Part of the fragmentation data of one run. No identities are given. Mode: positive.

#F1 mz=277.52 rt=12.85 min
120.89   17; 154.85   15; 177.14   43; 189.56   20; 206.35   36; 242.55   42; 244.64   33; 245.67   16
258.81   44; 260.81   26; 263.33   100

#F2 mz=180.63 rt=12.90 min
70.71   14; 104.69   17; 105.90   10; 119.63   8; 122.77   42; 134.79   4; 144.76   28; 148.53   93
151.84   7; 152.99   17; 162.68   100; 163.36   3; 166.50   21; 180.53   16

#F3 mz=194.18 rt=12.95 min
120.78   14; 131.99   5; 161.47   68; 166.83   22; 176.77   25; 178.49   5; 179.39   100; 185.47   21

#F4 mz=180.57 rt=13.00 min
56.77   17; 95.10   11; 105.03   31; 123.06   10; 148.95   37; 161.29   22; 162.78   100; 163.88   6
165.21   11; 166.45   16; 180.56   46

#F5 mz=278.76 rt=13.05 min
112.73   4; 126.88   7; 148.78   34; 166.62   15; 204.47   100; 214.55   3; 216.76   5; 217.88   3
232.78   19; 260.30   10; 262.48   5; 264.54   3; 266.54   5; 278.77   9

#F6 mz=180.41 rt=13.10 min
82.73   14; 98.40   7; 104.62   13; 106.75   8; 122.57   14; 124.62   4; 134.05   3; 147.30   10
148.98   19; 152.57   13; 162.68   100; 166.51   7

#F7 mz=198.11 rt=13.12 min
85.64   20; 112.40   32; 136.65   32; 162.38   31; 165.35   14; 179.51   74; 180.92   50; 183.20   31
197.89   100

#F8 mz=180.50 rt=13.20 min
104.73   21; 105.80   7; 122.67   37; 123.84   32; 133.61   5; 134.54   3; 140.28   5; 147.64   9
161.78   6; 162.60   100; 166.58   12

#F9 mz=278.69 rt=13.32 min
148.94   44; 166.67   16; 200.63   12; 204.50   100; 234.38   3; 249.74   10; 251.65   19; 260.41   12
264.38   14; 266.75   12

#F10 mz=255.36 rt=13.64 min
85.58   10; 136.84   18; 138.61   18; 190.66   31; 194.66   5; 226.43   16; 229.68   14; 236.73   100
237.65   46; 241.40   10; 242.04   11; 243.70   6; 244.72   11; 255.06   74

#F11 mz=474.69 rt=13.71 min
334.32   38; 349.29   5; 350.97   23; 352.11   100; 362.62   33; 365.92   20; 376.87   8; 378.26   12
379.13   6; 380.26   64; 393.57   9; 418.42   12; 446.48   6; 474.61   19

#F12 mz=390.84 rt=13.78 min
112.06   2; 112.68   2; 148.89   100; 162.96   1; 165.82   2; 166.65   55; 259.22   2; 260.40   21
278.00   5; 278.66   79; 350.73   2

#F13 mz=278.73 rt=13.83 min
148.83   77; 166.23   45; 174.57   7; 204.50   100; 232.41   5; 236.95   16; 242.84   3; 246.60   6
250.75   30; 260.92   6; 261.89   4

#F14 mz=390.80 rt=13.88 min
111.86   1; 112.63   4; 148.86   100; 149.56   2; 162.73   2; 166.63   54; 247.78   1; 259.37   5
260.40   26; 277.70   3; 278.64   80

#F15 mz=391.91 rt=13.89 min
112.57   3; 148.87   100; 149.85   1; 166.65   47; 258.42   2; 259.46   2; 260.36   40; 277.55   2
278.66   93; 279.76   4; 373.04   1

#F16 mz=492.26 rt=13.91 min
222.80   11; 249.85   25; 267.59   25; 268.79   23; 334.28   20; 352.43   56; 377.36   16; 378.75   26
379.68   100; 395.47   13; 397.77   24; 406.80   13; 411.66   13; 412.43   12

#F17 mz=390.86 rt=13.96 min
112.57   2; 148.30   4; 148.90   100; 162.85   2; 165.72   2; 166.62   50; 259.25   3; 260.37   24
277.54   6; 278.64   81; 371.97   1

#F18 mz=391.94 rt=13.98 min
112.34   3; 148.87   100; 149.90   2; 162.79   2; 165.61   1; 166.68   44; 258.56   1; 259.44   2
260.38   28; 277.77   2; 278.64   75; 279.60   4; 335.12   1

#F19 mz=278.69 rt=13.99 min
148.96   47; 166.66   64; 172.82   5; 204.46   100; 232.76   12; 236.02   14; 236.96   11; 247.80   46
261.04   11; 261.67   4; 262.67   21; 268.59   4; 272.52   35

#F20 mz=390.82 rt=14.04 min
112.71   1; 148.89   100; 162.67   1; 165.91   2; 166.66   51; 180.64   2; 259.71   3; 260.43   17
277.64   2; 278.65   76

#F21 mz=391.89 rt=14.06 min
111.13   1; 112.50   6; 148.87   100; 149.71   2; 150.35   1; 165.97   2; 166.67   43; 258.72   2
259.78   10; 260.46   23; 278.63   85

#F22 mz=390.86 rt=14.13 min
112.44   3; 120.94   1; 148.90   100; 162.79   1; 165.40   2; 166.63   51; 180.59   1; 259.00   2
259.74   3; 260.41   16; 277.71   3; 278.64   73

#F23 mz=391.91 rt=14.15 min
112.47   4; 148.91   97; 150.01   2; 162.77   2; 166.66   46; 197.10   1; 259.36   3; 260.43   32
261.67   1; 277.57   1; 278.62   100; 279.77   4

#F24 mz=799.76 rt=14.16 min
365.12   56; 575.07   25; 597.02   56; 599.94   24; 646.00   38; 691.96   5; 769.24   33; 790.26   47
799.37   100

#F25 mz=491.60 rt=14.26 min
266.59   36; 267.66   9; 284.23   4; 352.41   10; 364.65   9; 365.94   8; 378.70   100; 379.67   31
389.99   5; 390.65   7; 395.95   5; 409.98   6; 456.63   13; 468.39   7

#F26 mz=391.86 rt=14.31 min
112.46   3; 148.87   100; 149.84   2; 166.65   41; 167.64   1; 180.59   1; 259.78   6; 260.49   20
277.70   3; 278.69   87; 279.74   2

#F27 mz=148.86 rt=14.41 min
84.82   3; 115.78   10; 116.55   100; 120.78   9; 129.93   5; 134.37   39; 148.76   22

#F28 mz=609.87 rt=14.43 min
173.41   3; 220.70   20; 238.28   16; 280.83   6; 284.73   27; 296.61   11; 297.67   17; 298.53   28
299.99   5; 354.80   100; 358.57   4; 535.95   4; 592.09   8; 595.16   9

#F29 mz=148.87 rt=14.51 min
72.61   4; 84.49   4; 105.92   2; 106.86   6; 113.62   3; 115.23   2; 116.56   100; 129.65   14
130.70   2; 134.43   53; 148.84   66

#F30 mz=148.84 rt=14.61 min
101.58   3; 115.38   1; 116.52   100; 129.53   3; 130.68   6; 134.40   39; 146.76   2; 148.82   55

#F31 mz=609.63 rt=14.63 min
284.63   11; 302.16   2; 338.80   9; 354.78   100; 370.60   4; 414.81   10; 499.08   15; 522.27   22
562.70   12; 591.87   22; 609.67   6

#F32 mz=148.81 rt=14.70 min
84.62   11; 103.67   2; 115.78   7; 116.54   100; 120.75   4; 129.63   13; 130.82   4; 133.31   4
134.42   49; 144.07   2; 149.05   35

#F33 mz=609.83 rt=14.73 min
237.95   9; 238.67   11; 284.68   33; 298.35   8; 312.52   6; 354.87   100; 370.60   13; 372.69   4
448.16   25; 488.45   10; 528.40   4; 576.36   8; 588.86   13; 591.12   10

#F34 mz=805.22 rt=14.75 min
382.18   18; 399.96   8; 412.98   80; 413.95   100; 415.00   6; 478.39   15; 641.75   4; 692.88   8
723.20   4; 761.54   16; 774.23   19; 787.02   5; 787.81   16; 805.11   9

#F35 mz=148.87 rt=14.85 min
84.41   2; 116.53   100; 120.67   10; 129.91   3; 132.78   2; 134.49   40; 148.85   54

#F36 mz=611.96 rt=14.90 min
238.46   14; 268.52   16; 282.35   48; 284.62   58; 300.55   34; 354.77   34; 355.45   19; 356.09   23
356.74   100; 536.84   30; 547.06   20; 578.86   19; 597.69   17; 612.08   24

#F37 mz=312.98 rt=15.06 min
201.93   68; 204.52   45; 209.74   13; 216.58   21; 266.60   17; 267.20   12; 269.64   100; 273.97   20
280.75   48; 283.86   49; 284.67   32; 294.90   23; 298.67   77; 312.90   76

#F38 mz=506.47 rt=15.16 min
276.70   32; 282.25   29; 301.76   28; 316.56   24; 352.50   42; 372.15   100; 410.34   13; 421.47   16
435.86   14; 459.46   36; 467.21   24; 469.59   20; 488.22   17; 489.00   25

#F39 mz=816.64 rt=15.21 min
548.56   14; 571.97   4; 655.42   39; 675.91   19; 691.69   22; 698.69   5; 713.29   38; 745.58   11
784.75   7; 798.27   32; 798.93   49; 816.24   100; 817.01   33

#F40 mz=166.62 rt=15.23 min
66.93   10; 104.84   25; 110.93   9; 119.79   100; 121.02   6; 134.21   6; 134.97   29; 137.72   29
138.64   11; 148.81   68; 149.81   5; 150.49   12; 152.49   37; 166.52   37

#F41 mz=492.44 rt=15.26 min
187.69   37; 266.65   28; 268.67   68; 354.78   29; 368.90   34; 376.17   23; 378.88   24; 379.74   74
380.76   24; 382.13   32; 397.87   100; 461.79   23; 467.68   21; 477.24   40

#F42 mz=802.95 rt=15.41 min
264.57   37; 386.20   19; 474.27   43; 494.04   14; 706.15   42; 733.82   16; 739.85   13; 757.32   59
766.90   15; 769.22   33; 777.06   9; 784.22   100; 803.16   47

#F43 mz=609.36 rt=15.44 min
218.32   5; 219.07   31; 308.71   17; 329.90   6; 451.28   7; 495.55   4; 521.44   10; 559.78   4
562.09   39; 566.23   22; 571.76   12; 609.15   100

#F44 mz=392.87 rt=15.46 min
113.52   4; 148.86   100; 149.87   38; 165.85   7; 166.66   42; 167.66   19; 180.73   4; 259.68   4
260.32   12; 261.33   40; 278.60   39; 279.67   87; 280.74   4; 393.02   6

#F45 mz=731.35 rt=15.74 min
535.87   17; 584.52   17; 594.87   11; 601.33   17; 614.62   33; 670.96   6; 685.19   11; 686.67   38
690.19   7; 713.29   2; 714.32   24; 716.48   44; 730.96   100

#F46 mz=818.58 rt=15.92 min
352.71   19; 590.14   42; 688.50   15; 690.06   22; 695.63   29; 700.51   5; 738.85   18; 759.85   100
762.78   9; 772.85   10; 799.69   13; 801.16   8; 817.04   37

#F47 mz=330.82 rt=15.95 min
167.67   3; 176.64   2; 184.82   3; 196.68   13; 202.54   17; 215.59   2; 241.99   2; 252.06   7
294.88   100; 298.99   3; 303.94   6; 312.66   56; 315.61   7; 331.21   8

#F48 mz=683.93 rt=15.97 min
284.69   14; 306.16   7; 325.01   22; 354.40   8; 358.30   49; 371.46   8; 372.62   12; 384.41   17
428.71   100; 460.13   12; 586.76   9; 635.89   8; 653.26   8; 684.19   23

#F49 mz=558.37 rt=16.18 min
230.17   24; 315.58   41; 351.92   22; 353.96   19; 384.86   14; 432.92   40; 444.56   13; 495.20   30
511.92   29; 512.66   52; 540.51   100; 544.87   14; 556.51   65; 558.19   24

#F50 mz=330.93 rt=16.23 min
156.67   3; 174.53   2; 176.67   1; 184.61   9; 192.74   2; 270.42   2; 276.92   8; 285.03   3
294.89   100; 297.31   1; 312.68   45; 316.65   1; 329.26   5; 330.92   8

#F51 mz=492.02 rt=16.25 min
198.11   10; 266.69   13; 285.32   14; 334.76   29; 351.11   11; 366.05   20; 378.74   100; 379.69   52
397.27   30; 410.75   24; 411.75   13; 435.03   12; 444.78   11; 492.05   18

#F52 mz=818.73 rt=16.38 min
265.42   71; 465.01   40; 551.71   54; 577.67   100; 651.82   35; 704.62   27; 712.91   18; 782.06   49

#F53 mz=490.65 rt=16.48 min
264.56   12; 266.53   60; 280.59   13; 377.67   10; 378.71   100; 395.88   17; 408.60   18; 409.65   23
418.20   17; 430.70   12; 439.05   11; 479.17   10; 486.01   9; 490.64   37

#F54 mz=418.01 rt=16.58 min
212.40   15; 300.59   39; 338.29   10; 344.81   31; 346.51   18; 360.85   100; 367.79   20; 371.99   11
378.73   27; 381.26   65; 386.20   20; 394.09   39; 404.55   17; 418.30   29

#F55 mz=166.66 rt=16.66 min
73.71   7; 92.41   9; 106.86   26; 119.78   100; 133.69   31; 134.59   66; 146.48   14; 148.75   48
151.63   40; 152.51   89; 166.72   22

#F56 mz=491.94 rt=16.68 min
265.27   11; 266.60   45; 348.33   11; 351.36   11; 353.91   13; 354.65   14; 366.48   20; 378.72   100
379.82   10; 397.26   10; 398.75   11; 424.63   10; 474.04   10; 492.25   15

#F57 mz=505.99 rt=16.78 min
298.02   15; 353.47   21; 355.76   24; 392.86   13; 444.81   8; 448.08   8; 448.85   100; 450.89   14
460.05   20; 484.00   22; 488.77   9; 496.46   23; 497.20   6; 505.84   35

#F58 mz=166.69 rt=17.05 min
104.84   15; 119.88   66; 120.71   8; 132.70   18; 134.44   47; 135.52   2; 138.70   13; 147.83   20
148.90   49; 151.28   28; 152.56   100; 164.18   10; 166.78   17

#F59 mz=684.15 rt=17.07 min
237.11   2; 238.23   3; 284.56   3; 339.50   2; 354.64   10; 358.22   34; 372.59   6; 428.05   3
428.78   100; 444.89   2; 460.35   3; 506.13   2; 625.02   4; 684.18   5

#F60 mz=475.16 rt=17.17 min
316.83   13; 334.50   73; 348.61   19; 352.19   100; 362.83   30; 364.99   11; 365.97   74; 366.60   23
376.91   12; 379.69   40; 380.34   62; 394.15   34; 428.85   15; 474.89   72

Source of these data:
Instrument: LCQ Advantage
Run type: medium control
Treatment: taurolithocholic acid (TLCA)
Data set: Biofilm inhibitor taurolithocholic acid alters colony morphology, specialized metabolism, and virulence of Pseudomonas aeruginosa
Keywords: Bile acids, biofilms, taurolithocholic acid
Accession: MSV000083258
